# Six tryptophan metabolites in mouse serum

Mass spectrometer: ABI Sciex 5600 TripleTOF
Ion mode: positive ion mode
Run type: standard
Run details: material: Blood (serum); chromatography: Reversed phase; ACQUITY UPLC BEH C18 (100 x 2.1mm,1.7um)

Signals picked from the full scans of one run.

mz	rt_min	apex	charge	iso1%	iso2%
209.0802	11.57	1.1e2	-	-	-
131.9666	11.57	1.0e2	-	-	-
241.8819	11.57	9.2e1	-	-	-
235.1705	11.57	7.5e1	-	-	-
83.9399	11.57	7.2e1	-	-	-
61.0069	11.57	6.1e1	-	-	-
279.1583	11.61	1.1e2	-	-	-
183.0700	11.61	6.5e1	-	-	-
114.0904	11.61	6.2e1	-	-	-
383.1820	11.66	4.7e2	-	-	-
341.1597	11.66	2.0e2	-	-	-
128.9687	11.66	1.5e2	-	-	-
336.1278	11.66	1.3e2	-	-	-
293.1362	11.66	1.3e2	-	-	-
123.0983	11.66	1.1e2	-	-	-
519.1398	11.66	9.5e1	-	-	-
175.1478	11.66	8.2e1	-	-	-
293.8576	11.66	8.1e1	-	-	-
142.9639	11.66	6.8e1	-	-	-
267.1224	11.66	5.6e1	-	-	-
268.1899	11.70	3.5e2	-	-	-
211.1695	11.70	3.0e2	-	-	-
273.2544	11.70	2.6e2	-	-	-
389.2509	11.70	2.5e2	-	-	-
193.1586	11.70	2.4e2	-	-	-
315.1769	11.70	2.0e2	-	-	-
241.1046	11.70	1.8e2	-	-	-
772.5855	11.70	1.6e2	-	-	-
125.9636	11.70	1.4e2	-	-	-
221.1531	11.70	1.3e2	-	-	-
283.1852	11.70	1.1e2	-	-	-
205.0851	11.70	6.1e1	-	-	-
69.0113	11.70	5.5e1	-	-	-
158.1535	11.74	5.7e2	-	-	-
79.9961	11.74	4.5e1	-	-	-
167.0716	11.74	4.4e1	-	-	-
291.1581	11.79	7.2e1	-	-	-
806.5633	11.83	2.8e2	-	-	-
309.2057	11.83	1.6e2	-	-	-
367.1419	11.83	9.4e1	-	-	-
127.9604	11.83	7.3e1	-	-	-
427.2075	11.87	3.6e2	-	-	-
301.1411	11.87	1.6e2	-	-	-
361.2339	11.87	1.0e2	-	-	-
296.8632	11.87	9.9e1	-	-	-
199.0947	11.87	8.4e1	-	-	-
181.0833	11.87	8.3e1	-	-	-
365.1367	11.87	7.8e1	-	-	-
311.1809	11.87	6.5e1	-	-	-
235.1315	11.87	6.3e1	-	-	-
367.2651	11.92	7.7e1	-	-	-
91.5043	11.92	5.9e1	-	-	-
277.1397	11.96	2.3e2	-	-	-
305.1707	11.96	1.7e2	-	-	-
369.3500	11.96	1.4e2	-	-	-
261.1267	11.96	1.4e2	-	-	-
437.2380	11.96	1.1e2	-	-	-
140.9913	11.96	8.1e1	-	-	-
309.2028	12.00	2.4e2	-	-	-
78.9986	12.00	1.7e2	-	-	-
227.1278	12.00	1.6e2	-	-	-
393.2103	12.00	1.5e2	-	-	-
243.8872	12.00	1.4e2	-	-	-
235.1659	12.00	1.2e2	-	-	-
471.2301	12.04	1.9e2	-	-	-
116.0703	12.04	1.1e2	-	-	-
296.2563	12.09	4.5e2	-	-	-
268.1871	12.09	1.4e2	-	-	-
275.1626	12.09	1.2e2	-	-	-
190.9308	12.13	1.6e2	-	-	-
332.2069	12.22	1.2e3	-	-	-
304.1753	12.22	4.2e2	-	-	-
431.2596	12.22	3.9e2	-	-	-
876.5754	12.22	2.5e2	-	-	-
335.2172	12.22	1.3e2	-	-	-
149.0229	12.26	5.6e2	-	-	-
266.1721	12.26	2.8e2	-	-	-
271.1881	12.26	2.8e2	-	-	-
575.4993	12.26	2.6e2	-	-	-
392.2287	12.30	6.0e2	-	-	-
867.5396	12.30	5.2e2	-	-	-
866.5313	12.30	4.3e2	-	-	-
69.9932	12.30	2.9e2	-	-	-
436.2538	12.35	7.5e2	-	-	-
480.2774	12.35	7.1e2	-	-	-
566.3138	12.35	3.6e2	-	-	-
850.4584	12.35	3.3e2	-	-	-
549.2781	12.35	2.7e2	-	-	-
249.1849	12.35	1.7e2	-	-	-
150.1268	12.35	1.6e2	-	-	-
838.5065	12.39	1.0e3	-	-	-
814.5581	12.39	4.9e2	-	-	-
226.1791	12.39	4.9e2	-	-	-
389.2489	12.39	2.6e2	-	-	-
863.5056	12.43	4.1e2	-	-	-
366.1404	12.43	4.1e2	-	-	-
888.5273	12.43	3.3e2	-	-	-
543.3181	12.43	2.8e2	-	-	-
313.1439	12.43	2.7e2	-	-	-
331.2098	12.43	2.5e2	-	-	-
